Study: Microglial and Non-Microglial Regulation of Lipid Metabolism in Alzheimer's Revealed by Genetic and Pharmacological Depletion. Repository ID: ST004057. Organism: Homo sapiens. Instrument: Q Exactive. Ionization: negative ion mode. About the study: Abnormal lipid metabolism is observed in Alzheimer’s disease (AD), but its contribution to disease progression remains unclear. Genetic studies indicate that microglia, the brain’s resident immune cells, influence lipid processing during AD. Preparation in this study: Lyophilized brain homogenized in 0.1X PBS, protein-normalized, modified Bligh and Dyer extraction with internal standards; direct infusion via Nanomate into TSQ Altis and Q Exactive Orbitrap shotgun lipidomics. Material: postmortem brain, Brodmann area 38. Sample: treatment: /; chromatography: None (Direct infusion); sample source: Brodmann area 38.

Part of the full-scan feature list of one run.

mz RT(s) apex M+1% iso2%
741.010 78 3.0e4 - -
946.484 78 3.0e4 - -
843.530 79 3.3e4 - -
674.478 80 2.4e4 - -
874.501 80 4.1e4 - -
618.875 81 5.4e4 - -
582.374 81 3.4e4 - -
827.513 82 5.5e4 - -
741.483 82 4.1e4 - -
717.465 82 3.9e4 - -
726.939 82 3.7e4 - -
558.328 82 3.0e4 - -
643.428 83 4.9e4 - -
753.988 83 4.5e4 - -
768.541 83 4.1e4 - -
944.504 84 4.5e4 - -
758.931 84 3.1e4 - -
812.573 85 5.0e4 - -
580.358 85 5.0e4 - -
573.479 85 4.7e4 - -
783.530 85 3.8e4 - -
982.835 85 3.7e4 - -
946.484 85 3.0e4 - -
602.514 85 5.0e4 - -
979.555 85 4.8e4 - -
665.434 85 4.2e4 - -
767.558 85 3.3e4 - -
915.635 86 4.9e4 - -
617.867 86 4.8e4 - -
845.640 86 4.5e4 - -
894.617 86 3.7e4 - -
583.467 87 3.6e4 - -
688.376 87 3.3e4 - -
774.500 87 3.2e4 - -
753.486 87 5.6e4 - -
805.495 87 5.3e4 - -
634.367 87 5.3e4 - -
934.522 87 5.2e4 - -
563.499 87 4.9e4 - -
718.460 87 4.8e4 - -
777.520 87 4.7e4 - -
696.600 87 4.1e4 - -
657.528 87 3.8e4 - -
808.925 87 3.7e4 - -
862.601 87 3.2e4 - -
625.938 88 5.2e4 - -
870.615 88 4.2e4 - -
629.486 88 4.1e4 - -
745.551 89 4.0e4 - -
581.868 90 4.3e4 - -
918.654 91 5.6e4 - -
827.557 91 4.9e4 - -
908.530 91 4.4e4 - -
567.945 91 3.7e4 - -
737.437 91 3.6e4 - -
634.366 91 3.5e4 - -
844.597 91 3.0e4 - -
876.929 92 5.7e4 - -
847.638 92 5.7e4 - -
770.498 92 5.6e4 - -
626.522 92 5.4e4 - -
740.421 92 5.3e4 - -
845.559 92 5.2e4 - -
755.536 92 5.2e4 - -
864.495 92 4.9e4 - -
578.440 92 4.9e4 - -
915.580 92 4.5e4 - -
975.913 92 4.3e4 99 -
759.494 92 4.2e4 - -
768.541 92 4.2e4 - -
584.946 92 3.9e4 - -
756.511 92 3.9e4 - -
658.943 92 3.7e4 - -
900.509 92 5.6e4 - -
675.935 92 5.5e4 - -
764.004 92 5.1e4 - -
944.504 92 4.9e4 - -
578.296 92 4.8e4 - -
835.580 92 4.4e4 - -
567.530 92 4.3e4 - -
918.494 92 4.0e4 - -
580.860 92 4.0e4 - -
562.515 92 3.6e4 - -
643.428 92 3.5e4 - -
665.434 93 5.4e4 - -
743.435 93 5.1e4 - -
781.512 94 5.7e4 - -
858.921 94 5.5e4 - -
675.945 94 4.2e4 - -
861.634 95 4.4e4 - -
943.499 95 3.0e4 - -
852.497 96 4.3e4 - -
871.546 96 3.8e4 - -
767.392 96 3.4e4 - -
973.829 96 3.4e4 - -
580.958 96 3.3e4 - -
919.538 96 3.1e4 - -
881.493 96 3.0e4 - -
872.833 96 2.9e4 - -
800.516 96 5.7e4 - -
